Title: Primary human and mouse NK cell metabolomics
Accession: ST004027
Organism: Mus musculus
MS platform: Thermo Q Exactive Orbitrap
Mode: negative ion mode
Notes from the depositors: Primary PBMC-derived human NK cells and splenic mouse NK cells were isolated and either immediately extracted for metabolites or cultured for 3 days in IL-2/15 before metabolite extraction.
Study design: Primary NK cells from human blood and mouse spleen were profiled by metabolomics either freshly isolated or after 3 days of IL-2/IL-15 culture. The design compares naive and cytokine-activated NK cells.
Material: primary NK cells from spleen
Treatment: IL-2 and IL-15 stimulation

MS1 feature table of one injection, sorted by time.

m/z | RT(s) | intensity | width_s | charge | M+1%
255.196 | 1222 | 5.8e3 | 55 | - | -
140.995 | 1222 | 5.0e3 | 21 | - | -
543.523 | 1224 | 9.7e3 | 58 | - | -
185.111 | 1224 | 8.0e3 | 198 | - | -
170.118 | 1224 | 8.0e3 | 82 | - | -
234.158 | 1224 | 7.3e3 | 74 | - | -
342.135 | 1224 | 5.8e3 | 19 | - | -
182.896 | 1227 | 1.2e4 | 65 | - | -
210.113 | 1227 | 7.8e3 | 17 | - | -
99.019 | 1227 | 7.1e3 | 22 | - | -
241.181 | 1227 | 6.5e3 | 17 | - | -
208.097 | 1227 | 6.5e3 | 39 | - | -
247.965 | 1227 | 5.8e3 | 19 | - | -
283.119 | 1227 | 5.7e3 | 9 | - | -
221.154 | 1229 | 9.8e3 | 43 | - | -
145.978 | 1229 | 7.2e3 | 24 | - | -
89.060 | 1229 | 6.5e3 | 19 | - | -
165.011 | 1232 | 9.2e3 | 63 | - | -
182.949 | 1232 | 8.6e3 | 31 | - | -
476.845 | 1232 | 7.8e3 | 74 | - | -
146.045 | 1232 | 7.0e3 | 52 | - | -
101.032 | 1232 | 6.9e3 | 179 | - | -
312.172 | 1232 | 6.7e3 | 43 | - | -
139.006 | 1234 | 4.5e4 | 186 | - | -
178.950 | 1234 | 1.5e4 | 179 | - | -
393.862 | 1234 | 9.2e3 | 101 | - | -
305.161 | 1234 | 8.9e3 | 160 | - | -
138.986 | 1234 | 6.2e3 | 43 | - | -
196.044 | 1234 | 6.1e3 | 17 | - | -
315.885 | 1234 | 5.8e3 | 29 | - | -
143.034 | 1236 | 3.0e4 | 19 | - | -
314.886 | 1236 | 2.3e4 | 306 | - | -
272.081 | 1236 | 1.1e4 | 175 | - | -
382.206 | 1236 | 8.6e3 | 106 | - | -
200.898 | 1236 | 6.6e3 | 55 | - | -
236.122 | 1236 | 5.9e3 | 15 | - | -
312.993 | 1236 | 4.9e3 | 27 | - | -
182.977 | 1239 | 1.1e4 | 102 | - | -
372.877 | 1239 | 6.8e3 | 20 | - | -
214.071 | 1239 | 6.6e3 | 19 | - | -
116.079 | 1241 | 6.7e3 | 15 | - | -
227.020 | 1241 | 6.6e3 | 36 | - | -
359.171 | 1241 | 5.2e3 | 15 | - | -
74.993 | 1244 | 4.6e4 | 60 | - | -
182.955 | 1244 | 4.2e4 | 81 | - | -
206.075 | 1244 | 1.2e4 | 124 | - | -
99.011 | 1244 | 8.9e3 | 29 | - | -
102.019 | 1244 | 8.0e3 | 62 | - | -
159.029 | 1244 | 7.4e3 | 20 | - | -
287.150 | 1244 | 7.3e3 | 116 | - | -
255.087 | 1244 | 5.9e3 | 29 | - | -
407.902 | 1246 | 1.9e4 | 283 | - | -
99.044 | 1246 | 1.2e4 | 45 | - | -
330.922 | 1246 | 1.2e4 | 157 | - | -
103.064 | 1246 | 7.8e3 | 65 | - | -
271.192 | 1246 | 7.5e3 | 38 | - | -
143.000 | 1246 | 7.2e3 | 28 | - | -
200.941 | 1246 | 6.5e3 | 36 | - | -
143.915 | 1246 | 6.0e3 | 45 | - | -
526.848 | 1246 | 5.7e3 | 19 | - | -
101.063 | 1249 | 1.2e4 | 21 | - | -
136.039 | 1249 | 7.2e3 | 21 | - | -
154.050 | 1249 | 5.9e3 | 22 | - | -
137.003 | 1251 | 1.2e4 | 172 | - | -
103.003 | 1251 | 8.9e3 | 26 | - | -
229.071 | 1251 | 8.7e3 | 126 | - | -
317.197 | 1251 | 7.8e3 | 21 | - | -
239.112 | 1251 | 6.0e3 | 24 | - | -
153.055 | 1251 | 4.7e3 | 15 | - | -
684.048 | 1254 | 9.1e3 | 33 | - | -
104.042 | 1254 | 8.7e3 | 73 | - | -
79.956 | 1254 | 6.3e3 | 34 | - | -
251.947 | 1256 | 1.2e4 | 217 | - | -
146.987 | 1256 | 6.8e3 | 21 | - | -
94.976 | 1258 | 1.1e4 | 18 | - | -
357.192 | 1258 | 1.1e4 | 144 | - | -
328.155 | 1258 | 9.3e3 | 86 | - | -
391.197 | 1258 | 7.9e3 | 99 | - | -
345.155 | 1258 | 7.4e3 | 18 | - | -
605.022 | 1260 | 2.5e4 | 33 | - | -
216.960 | 1260 | 1.5e4 | 152 | - | -
636.023 | 1260 | 1.1e4 | 109 | - | -
450.021 | 1260 | 1.1e4 | 36 | - | -
75.993 | 1260 | 8.7e3 | 234 | - | -
156.012 | 1260 | 6.4e3 | 9 | - | -
156.939 | 1260 | 5.1e3 | 14 | - | -
644.535 | 1263 | 9.4e3 | 21 | - | -
247.965 | 1263 | 8.2e3 | 39 | - | -
359.208 | 1265 | 1.2e4 | 128 | - | -
76.990 | 1265 | 1.1e4 | 145 | - | -
123.901 | 1265 | 9.9e3 | 108 | - | -
199.019 | 1265 | 8.9e3 | 12 | - | -
88.003 | 1265 | 8.2e3 | 51 | - | -
614.033 | 1265 | 8.1e3 | 30 | - | -
182.896 | 1267 | 1.3e4 | 70 | - | -
93.000 | 1267 | 9.1e3 | 104 | - | -
257.176 | 1267 | 7.5e3 | 33 | - | -
111.044 | 1267 | 6.9e3 | 23 | - | -
99.033 | 1267 | 6.5e3 | 16 | - | -
162.076 | 1267 | 5.7e3 | 14 | - | -
100.003 | 1269 | 1.1e4 | 16 | - | -
301.129 | 1269 | 1.0e4 | 30 | - | -
211.108 | 1269 | 7.9e3 | 21 | - | -
133.013 | 1269 | 7.5e3 | 26 | - | -
257.239 | 1269 | 6.6e3 | 23 | - | -
244.127 | 1269 | 6.1e3 | 21 | - | -
294.937 | 1272 | 1.1e4 | 116 | - | -
386.182 | 1272 | 6.3e3 | 19 | - | -
122.025 | 1272 | 6.0e3 | 24 | - | -
715.046 | 1272 | 5.8e3 | 23 | - | -
288.070 | 1272 | 5.0e3 | 17 | - | -
372.915 | 1274 | 1.8e4 | 185 | - | -
146.053 | 1274 | 1.1e4 | 81 | - | -
260.122 | 1274 | 1.0e4 | 119 | - | -
243.160 | 1274 | 9.6e3 | 71 | - | -
305.124 | 1274 | 9.4e3 | 135 | - | -
283.119 | 1274 | 9.0e3 | 33 | - | -
211.097 | 1277 | 9.4e3 | 332 | - | -
207.051 | 1277 | 7.5e3 | 14 | - | -
181.061 | 1277 | 6.8e3 | 37 | - | -
183.033 | 1277 | 6.0e3 | 16 | - | -
100.002 | 1279 | 8.5e3 | 14 | - | -
90.970 | 1281 | 4.7e4 | 388 | - | -
332.896 | 1281 | 2.3e4 | 128 | - | -
215.056 | 1281 | 8.7e3 | 102 | - | -
153.055 | 1281 | 6.8e3 | 42 | - | -
378.046 | 1284 | 6.1e3 | 14 | - | -
183.031 | 1286 | 1.2e4 | 52 | - | -
221.066 | 1286 | 1.2e4 | 308 | - | -
99.044 | 1286 | 1.1e4 | 14 | - | -
116.034 | 1286 | 9.1e3 | 112 | - | -
122.988 | 1286 | 8.3e3 | 37 | - | -
227.019 | 1286 | 7.2e3 | 14 | - | -
287.150 | 1286 | 5.4e3 | 19 | - | -
99.009 | 1289 | 2.6e4 | 42 | - | -
189.040 | 1289 | 1.0e4 | 220 | - | -
122.025 | 1289 | 1.0e4 | 25 | - | -
247.082 | 1289 | 9.5e3 | 148 | - | -
430.819 | 1289 | 8.6e3 | 46 | - | -
283.155 | 1289 | 8.3e3 | 16 | - | -
269.140 | 1289 | 7.7e3 | 77 | - | -
158.090 | 1289 | 7.2e3 | 90 | - | -
101.087 | 1289 | 5.7e3 | 21 | - | -
315.181 | 1289 | 5.6e3 | 19 | - | -
139.039 | 1289 | 4.3e3 | 19 | - | -
184.952 | 1291 | 1.2e4 | 12 | - | -
271.191 | 1291 | 6.8e3 | 81 | - | -
159.029 | 1291 | 6.0e3 | 23 | - | -
255.197 | 1291 | 6.0e3 | 16 | - | -
194.952 | 1293 | 2.1e4 | 266 | - | -
166.046 | 1293 | 1.0e4 | 23 | - | -
299.114 | 1293 | 6.9e3 | 16 | - | -
170.090 | 1293 | 6.3e3 | 26 | - | -
313.129 | 1293 | 6.1e3 | 18 | - | -
158.908 | 1293 | 6.1e3 | 28 | - | -
92.042 | 1293 | 5.6e3 | 11 | - | -
251.165 | 1293 | 4.2e3 | 28 | - | -
178.975 | 1295 | 1.3e4 | 214 | - | -
232.949 | 1295 | 1.1e4 | 103 | - | -
203.056 | 1295 | 8.4e3 | 145 | - | -
186.077 | 1295 | 8.3e3 | 184 | - | -
103.003 | 1295 | 8.3e3 | 50 | - | -
206.975 | 1295 | 7.8e3 | 102 | - | -
244.127 | 1295 | 6.4e3 | 11 | - | -
182.955 | 1297 | 3.9e4 | 69 | - | -
173.969 | 1297 | 1.4e4 | 227 | - | -
297.243 | 1297 | 9.1e3 | 40 | - | -
163.024 | 1297 | 6.8e3 | 69 | - | -
170.118 | 1297 | 6.5e3 | 30 | - | -
405.213 | 1297 | 6.3e3 | 21 | - | -
100.003 | 1300 | 1.3e4 | 25 | - | -
333.192 | 1300 | 1.2e4 | 30 | - | -
91.077 | 1300 | 8.9e3 | 23 | - | -
244.119 | 1300 | 8.4e3 | 117 | - | -
184.097 | 1300 | 8.4e3 | 95 | - | -
289.166 | 1300 | 8.1e3 | 102 | - | -
279.109 | 1300 | 7.9e3 | 54 | - | -
114.935 | 1300 | 5.7e3 | 54 | - | -
388.892 | 1300 | 5.6e3 | 21 | - | -
117.040 | 1300 | 5.1e3 | 37 | - | -
99.002 | 1302 | 2.8e4 | 57 | - | -
323.135 | 1302 | 9.4e3 | 289 | - | -
94.954 | 1302 | 6.5e3 | 133 | - | -
357.192 | 1302 | 6.2e3 | 12 | - | -
543.522 | 1305 | 7.3e3 | 28 | - | -
181.086 | 1305 | 5.8e3 | 24 | - | -
134.985 | 1307 | 9.9e3 | 214 | - | -
389.218 | 1307 | 7.7e3 | 39 | - | -
328.155 | 1307 | 7.3e3 | 25 | - | -
116.079 | 1307 | 7.1e3 | 20 | - | -
118.957 | 1307 | 6.4e3 | 50 | - | -
257.239 | 1309 | 7.8e3 | 19 | - | -
234.106 | 1309 | 7.6e3 | 32 | - | -
575.024 | 1309 | 6.2e3 | 16 | - | -
288.070 | 1309 | 5.8e3 | 16 | - | -
257.176 | 1309 | 5.6e3 | 14 | - | -
101.087 | 1309 | 5.5e3 | 60 | - | -
214.189 | 1309 | 5.0e3 | 55 | - | -
236.122 | 1309 | 4.1e3 | 19 | - | -
101.063 | 1311 | 1.3e4 | 69 | - | -
490.874 | 1311 | 8.4e3 | 70 | - | -
89.060 | 1311 | 6.7e3 | 70 | - | -
317.124 | 1311 | 5.1e3 | 26 | - | -
232.937 | 1314 | 1.5e4 | 181 | - | -
129.030 | 1314 | 6.4e3 | 22 | - | -
163.039 | 1314 | 5.4e3 | 12 | - | -
675.535 | 1314 | 5.1e3 | 14 | - | -
450.022 | 1316 | 1.4e4 | 16 | - | -
644.533 | 1316 | 1.0e4 | 35 | - | -
513.022 | 1316 | 9.7e3 | 27 | - | -
255.196 | 1316 | 8.9e3 | 34 | - | -
348.870 | 1316 | 7.3e3 | 26 | - | -
205.053 | 1316 | 6.6e3 | 15 | - | -
169.123 | 1319 | 7.7e3 | 89 | - | -
184.985 | 1319 | 7.5e3 | 25 | - | -
183.031 | 1321 | 1.0e4 | 88 | - | -
261.098 | 1321 | 1.0e4 | 62 | - | -
99.010 | 1321 | 9.1e3 | 20 | - | -
99.009 | 1324 | 2.4e4 | 22 | - | -
94.976 | 1324 | 1.2e4 | 53 | - | -
99.044 | 1324 | 1.2e4 | 12 | - | -
104.042 | 1324 | 8.6e3 | 17 | - | -
212.950 | 1324 | 8.3e3 | 70 | - | -
238.128 | 1324 | 7.5e3 | 22 | - | -
208.097 | 1324 | 7.1e3 | 25 | - | -
269.140 | 1324 | 6.8e3 | 15 | - | -
144.074 | 1324 | 6.7e3 | 15 | - | -
556.996 | 1324 | 6.2e3 | 18 | - | -
182.897 | 1326 | 1.0e4 | 53 | - | -
215.056 | 1326 | 8.1e3 | 72 | - | -
357.192 | 1326 | 7.8e3 | 61 | - | -
122.025 | 1326 | 6.6e3 | 22 | - | -
289.166 | 1326 | 6.4e3 | 15 | - | -
122.967 | 1326 | 6.0e3 | 33 | - | -
140.034 | 1326 | 6.0e3 | 20 | - | -
100.003 | 1329 | 1.3e4 | 30 | - | -
331.140 | 1329 | 8.1e3 | 88 | - | -
292.149 | 1329 | 7.1e3 | 27 | - | -
130.094 | 1329 | 6.4e3 | 27 | - | -
123.901 | 1329 | 5.9e3 | 15 | - | -
207.050 | 1331 | 8.1e3 | 48 | - | -
393.862 | 1331 | 6.3e3 | 60 | - | -
125.096 | 1331 | 6.3e3 | 57 | - | -
283.155 | 1331 | 6.2e3 | 66 | - | -
115.003 | 1331 | 5.6e3 | 15 | - | -
170.101 | 1331 | 5.3e3 | 29 | - | -
182.974 | 1333 | 2.9e4 | 20 | - | -
198.949 | 1333 | 1.8e4 | 263 | - | -
98.979 | 1333 | 9.6e3 | 46 | - | -
386.182 | 1333 | 6.5e3 | 20 | - | -
240.087 | 1333 | 5.0e3 | 27 | - | -
99.043 | 1336 | 1.2e4 | 17 | - | -
102.019 | 1336 | 8.3e3 | 53 | - | -
301.129 | 1336 | 7.9e3 | 74 | - | -
448.871 | 1336 | 6.2e3 | 41 | - | -
200.092 | 1336 | 5.8e3 | 19 | - | -
116.079 | 1336 | 5.5e3 | 25 | - | -
181.061 | 1336 | 5.4e3 | 31 | - | -
303.181 | 1336 | 5.0e3 | 28 | - | -
231.006 | 1336 | 4.7e3 | 44 | - | -
240.143 | 1338 | 8.3e3 | 44 | - | -
242.221 | 1338 | 6.7e3 | 50 | - | -
96.996 | 1338 | 6.3e3 | 15 | - | -
345.155 | 1338 | 5.2e3 | 26 | - | -
167.071 | 1341 | 7.6e3 | 19 | - | -
313.166 | 1341 | 6.5e3 | 32 | - | -
156.012 | 1341 | 5.7e3 | 61 | - | -
153.055 | 1341 | 5.6e3 | 38 | - | -
153.066 | 1343 | 1.4e4 | 31 | - | -
100.003 | 1343 | 1.1e4 | 14 | - | -
221.082 | 1343 | 7.7e3 | 76 | - | -
122.025 | 1343 | 7.1e3 | 19 | - | -
159.029 | 1343 | 6.9e3 | 38 | - | -
408.837 | 1343 | 6.7e3 | 88 | - | -
122.988 | 1343 | 6.6e3 | 31 | - | -
200.941 | 1343 | 6.5e3 | 65 | - | -
174.048 | 1343 | 4.8e3 | 39 | - | -
167.053 | 1346 | 8.9e3 | 60 | - | -
96.959 | 1346 | 8.7e3 | 119 | - | -
287.150 | 1346 | 7.1e3 | 51 | - | -
167.023 | 1346 | 7.0e3 | 34 | - | -
252.944 | 1348 | 1.0e4 | 90 | - | -
133.065 | 1348 | 1.0e4 | 26 | - | -
123.945 | 1348 | 8.6e3 | 132 | - | -
372.876 | 1348 | 6.8e3 | 62 | - | -
92.042 | 1348 | 5.7e3 | 48 | - | -
333.896 | 1348 | 4.8e3 | 34 | - | -
198.076 | 1348 | 4.6e3 | 41 | - | -
317.197 | 1351 | 7.8e3 | 88 | - | -
537.211 | 1351 | 6.4e3 | 19 | - | -
556.996 | 1351 | 5.8e3 | 14 | - | -
154.971 | 1353 | 2.5e4 | 155 | - | -
99.011 | 1353 | 8.1e3 | 21 | - | -
684.052 | 1353 | 7.5e3 | 16 | - | -
234.158 | 1353 | 6.7e3 | 48 | - | -
391.197 | 1353 | 6.7e3 | 31 | - | -
526.848 | 1353 | 6.6e3 | 53 | - | -
195.102 | 1353 | 4.7e3 | 31 | - | -
209.030 | 1353 | 4.4e3 | 14 | - | -
152.983 | 1355 | 1.4e4 | 172 | - | -
270.893 | 1355 | 9.1e3 | 205 | - | -
328.155 | 1355 | 8.9e3 | 31 | - | -
118.957 | 1355 | 5.7e3 | 35 | - | -
196.044 | 1355 | 5.1e3 | 16 | - | -
236.122 | 1355 | 4.9e3 | 16 | - | -
145.123 | 1355 | 4.4e3 | 33 | - | -
414.844 | 1357 | 1.2e4 | 26 | - | -
182.895 | 1357 | 1.1e4 | 33 | - | -
93.000 | 1357 | 8.3e3 | 56 | - | -
308.143 | 1357 | 6.7e3 | 11 | - | -
476.845 | 1357 | 6.2e3 | 45 | - | -
584.002 | 1357 | 5.3e3 | 28 | - | -
92.021 | 1360 | 9.4e3 | 31 | - | -
130.946 | 1360 | 7.0e3 | 60 | - | -
162.076 | 1362 | 6.5e3 | 19 | - | -
214.926 | 1362 | 5.7e3 | 21 | - | -
96.996 | 1362 | 3.9e3 | 22 | - | -
254.919 | 1364 | 2.8e4 | 315 | - | -
117.928 | 1364 | 8.3e3 | 12 | - | -
206.075 | 1364 | 8.3e3 | 17 | - | -
241.072 | 1364 | 8.1e3 | 98 | - | -
305.124 | 1364 | 6.6e3 | 19 | - | -
125.096 | 1364 | 6.2e3 | 31 | - | -
348.871 | 1367 | 9.5e3 | 38 | - | -
175.097 | 1367 | 4.9e3 | 39 | - | -
331.140 | 1369 | 6.5e3 | 17 | - | -
176.935 | 1369 | 6.2e3 | 33 | - | -
354.904 | 1369 | 5.0e3 | 33 | - | -
271.192 | 1369 | 3.9e3 | 19 | - | -
244.119 | 1372 | 5.8e3 | 17 | - | -
394.860 | 1372 | 5.0e3 | 24 | - | -
408.899 | 1374 | 1.4e4 | 181 | - | -
114.951 | 1374 | 1.2e4 | 27 | - | -
513.024 | 1374 | 1.0e4 | 43 | - | -
100.003 | 1374 | 1.0e4 | 24 | - | -
294.937 | 1374 | 9.4e3 | 43 | - | -
99.044 | 1374 | 9.1e3 | 22 | - | -
310.915 | 1374 | 7.7e3 | 43 | - | -
122.025 | 1374 | 7.3e3 | 36 | - | -
170.101 | 1374 | 5.3e3 | 22 | - | -
484.879 | 1374 | 4.5e3 | 22 | - | -
156.939 | 1377 | 5.0e3 | 48 | - | -
72.969 | 1377 | 4.6e3 | 15 | - | -
152.970 | 1379 | 1.2e4 | 176 | - | -
268.071 | 1379 | 1.1e4 | 155 | - | -
127.014 | 1379 | 6.5e3 | 14 | - | -
140.965 | 1381 | 2.2e4 | 55 | - | -
132.983 | 1381 | 4.4e3 | 33 | - | -
180.958 | 1384 | 1.5e4 | 33 | - | -
292.192 | 1389 | 2.2e4 | 18 | - | -
403.325 | 1389 | 1.1e4 | 21 | - | -
433.335 | 1389 | 1.1e4 | 9 | - | -
492.871 | 1389 | 7.7e3 | 12 | - | -
339.200 | 1391 | 3.2e4 | 16 | - | -
234.150 | 1391 | 2.5e4 | 14 | - | -
226.181 | 1391 | 1.8e4 | 12 | - | -
291.200 | 1391 | 1.8e4 | 14 | - | -
197.129 | 1391 | 1.7e4 | 14 | - | -
170.118 | 1391 | 1.6e4 | 32 | - | -
574.525 | 1391 | 1.3e4 | 28 | - | -
91.077 | 1391 | 1.0e4 | 12 | - | -
373.169 | 1393 | 2.3e4 | 14 | - | -
294.135 | 1393 | 1.7e4 | 18 | - | -
636.021 | 1393 | 1.6e4 | 21 | - | -
188.939 | 1393 | 1.6e4 | 37 | - | -
305.216 | 1393 | 1.5e4 | 14 | - | -
221.154 | 1393 | 1.3e4 | 16 | - | -
266.152 | 1393 | 1.1e4 | 12 | - | -
359.153 | 1393 | 1.0e4 | 9 | - | -
196.044 | 1393 | 9.6e3 | 30 | - | -
387.185 | 1395 | 2.7e4 | 14 | - | -
313.931 | 1395 | 1.9e4 | 16 | - | -
281.151 | 1395 | 1.8e4 | 14 | - | -
299.259 | 1395 | 1.7e4 | 14 | - | -
444.199 | 1395 | 1.6e4 | 12 | - | -
279.233 | 1395 | 1.6e4 | 18 | - | -
402.192 | 1395 | 1.5e4 | 14 | - | -
298.145 | 1395 | 1.3e4 | 12 | - | -
207.012 | 1395 | 1.1e4 | 28 | - | -
93.000 | 1395 | 1.1e4 | 35 | - | -
315.254 | 1395 | 9.6e3 | 16 | - | -
87.019 | 1395 | 9.1e3 | 40 | - | -
101.087 | 1395 | 7.6e3 | 30 | - | -
282.252 | 1398 | 3.1e4 | 18 | - | -
235.181 | 1398 | 3.0e4 | 14 | - | -
275.093 | 1398 | 2.7e4 | 14 | - | -
211.145 | 1398 | 2.6e4 | 14 | - | -
194.082 | 1398 | 2.6e4 | 14 | - | -
191.071 | 1398 | 2.3e4 | 18 | - | -
371.161 | 1398 | 2.2e4 | 21 | - | -
312.161 | 1398 | 1.7e4 | 18 | - | -
485.134 | 1398 | 1.4e4 | 12 | - | -
223.134 | 1398 | 1.3e4 | 21 | - | -
277.184 | 1398 | 1.3e4 | 12 | - | -
385.177 | 1398 | 1.3e4 | 12 | - | -
433.999 | 1398 | 1.3e4 | 51 | - | -
195.102 | 1398 | 1.1e4 | 39 | - | -
122.967 | 1398 | 1.0e4 | 23 | - | -
181.086 | 1398 | 9.9e3 | 35 | - | -
253.145 | 1398 | 8.7e3 | 45 | - | -
